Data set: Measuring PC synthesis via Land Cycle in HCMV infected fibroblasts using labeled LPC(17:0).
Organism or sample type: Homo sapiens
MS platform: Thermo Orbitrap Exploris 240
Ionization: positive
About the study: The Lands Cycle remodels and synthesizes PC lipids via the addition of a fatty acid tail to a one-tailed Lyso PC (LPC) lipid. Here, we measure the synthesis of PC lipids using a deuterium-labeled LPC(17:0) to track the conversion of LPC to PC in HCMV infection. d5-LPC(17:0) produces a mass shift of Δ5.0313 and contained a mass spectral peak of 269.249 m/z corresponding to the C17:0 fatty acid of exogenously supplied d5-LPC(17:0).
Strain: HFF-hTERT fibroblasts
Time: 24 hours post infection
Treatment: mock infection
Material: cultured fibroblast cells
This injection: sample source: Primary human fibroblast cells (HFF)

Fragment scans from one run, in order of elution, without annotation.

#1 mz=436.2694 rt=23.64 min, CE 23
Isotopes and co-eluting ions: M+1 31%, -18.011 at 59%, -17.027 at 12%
235.3594:831 198.3038:874 94.6344:831 80.1491:999

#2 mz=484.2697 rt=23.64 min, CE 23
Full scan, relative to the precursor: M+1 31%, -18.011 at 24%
484.2766:999 271.7725:420 161.0404:397 75.9007:444 70.9280:442 53.9284:370

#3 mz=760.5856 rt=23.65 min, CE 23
505.1064:583 431.0857:522 417.0360:332 359.0287:330 357.0685:307 301.0597:386 300.0623:380 299.0616:999 281.0519:380 184.0736:357

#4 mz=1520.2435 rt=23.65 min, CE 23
1277.8727:923 1012.3406:908 998.3466:870 925.2408:798 904.8560:999 565.5814:795 426.8562:823 180.8013:778 172.6719:788 157.5495:832

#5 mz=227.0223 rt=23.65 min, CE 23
188.4484:762 169.3133:764 148.7892:750 97.1984:757 87.4287:999 83.8251:734 80.4492:800 72.9441:764

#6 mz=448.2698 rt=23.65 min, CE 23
214.2542:894 200.7609:941 177.1649:963 150.2734:921 120.2175:999 79.8488:864 54.3625:895 54.1196:962

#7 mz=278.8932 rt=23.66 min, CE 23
192.3859:913 179.2352:913 140.2158:999 107.8999:876 99.3875:857 76.1603:888 64.6684:997

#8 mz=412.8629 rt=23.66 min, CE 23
403.0588:473 282.9046:999 232.0834:417 195.1908:405 111.8997:405 73.9929:493 54.0383:409 51.0410:442

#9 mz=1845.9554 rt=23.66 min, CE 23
1804.4768:721 1616.3368:693 525.6594:666 346.4484:670 280.8082:660 202.0886:999 193.4839:676 178.5453:759 174.2487:662 157.3481:747

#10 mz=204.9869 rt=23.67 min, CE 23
204.9870:999 170.0796:80 149.0300:83 144.9651:92 93.1203:73 88.9780:115 50.9819:86 50.9315:79

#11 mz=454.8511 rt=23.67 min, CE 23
201.9275:851 189.8914:999 168.3525:739 143.6519:976 98.8278:688 71.1442:714

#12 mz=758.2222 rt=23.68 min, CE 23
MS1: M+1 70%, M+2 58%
503.1068:467 429.0883:541 415.0371:379 359.0290:358 355.0701:390 299.0617:999 281.0509:307 239.0948:181 221.0846:158 149.0452:125

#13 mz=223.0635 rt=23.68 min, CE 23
223.0634:999 52.9581:109

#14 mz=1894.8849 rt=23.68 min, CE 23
1596.2742:959 723.8238:954 715.9014:951 574.9191:963 510.4830:999 210.2738:928 193.6189:916 154.6835:940 154.1272:994

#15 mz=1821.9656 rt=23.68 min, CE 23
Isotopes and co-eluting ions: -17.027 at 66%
1821.9700:999 1486.1237:546 574.5092:576 396.2417:578 313.2485:564 275.8084:541 253.3078:539 224.6404:534 204.2355:533 202.0657:779

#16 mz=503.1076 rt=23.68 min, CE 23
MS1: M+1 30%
473.3330:316 415.0370:999 359.0284:294 299.0619:963 281.0521:252 167.0560:384 113.0774:246 68.8951:253

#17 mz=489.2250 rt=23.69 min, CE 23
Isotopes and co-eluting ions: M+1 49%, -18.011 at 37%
489.2245:999 438.4588:61 274.2942:65 210.1376:70

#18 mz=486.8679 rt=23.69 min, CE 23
360.4918:920 190.7210:907 186.6993:934 139.6418:976 130.1799:953 127.6899:937 93.9978:988 84.8478:977 62.5588:999 61.5797:906

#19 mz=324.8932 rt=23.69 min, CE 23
180.9400:908 150.9479:903 75.5942:879 71.4722:876 67.3543:989 63.4594:999 59.5261:872

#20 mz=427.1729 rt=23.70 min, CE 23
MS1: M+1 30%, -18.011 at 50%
427.1720:999 411.5644:162 274.0394:183 197.5283:152 169.3307:169 124.7237:165 97.6043:169 89.3775:168 50.8983:164

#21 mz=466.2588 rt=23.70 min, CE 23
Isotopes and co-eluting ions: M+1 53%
310.3378:999 272.2737:890 109.9371:861 65.9638:771

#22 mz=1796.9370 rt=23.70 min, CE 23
1506.3048:811 1380.1810:851 1154.2179:968 1053.1869:999 916.0020:834 776.9064:929 737.4438:913 496.8936:789 293.3588:820 215.8973:849

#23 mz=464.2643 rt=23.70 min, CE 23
396.9540:999 370.3386:840 334.1019:733 251.7622:786 168.8690:868 163.9654:918 149.0411:717

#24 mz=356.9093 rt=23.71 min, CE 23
220.9679:927 154.1384:944 56.0541:999

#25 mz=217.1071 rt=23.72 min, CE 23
217.1056:999 202.0875:349 178.8757:273 155.0703:651

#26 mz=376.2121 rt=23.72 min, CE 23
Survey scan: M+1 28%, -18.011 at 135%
369.2241:612 350.9242:589 295.0125:650 223.0704:608 202.0655:999 201.9512:582 167.8015:571 88.9780:764

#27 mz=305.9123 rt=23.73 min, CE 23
271.9035:984 212.0243:950 139.0468:939 118.1360:867 87.0506:864 57.0046:876 54.0391:999

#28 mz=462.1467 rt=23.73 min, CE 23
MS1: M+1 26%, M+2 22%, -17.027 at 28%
455.0324:847 431.3705:830 278.1714:825 200.8141:979 155.1242:999 135.9302:864

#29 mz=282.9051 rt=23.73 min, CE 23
131.8582:969 101.8820:898 50.9560:999

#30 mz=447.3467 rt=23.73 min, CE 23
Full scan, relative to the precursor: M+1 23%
433.9411:999 126.1539:984 116.0488:948 62.9848:952
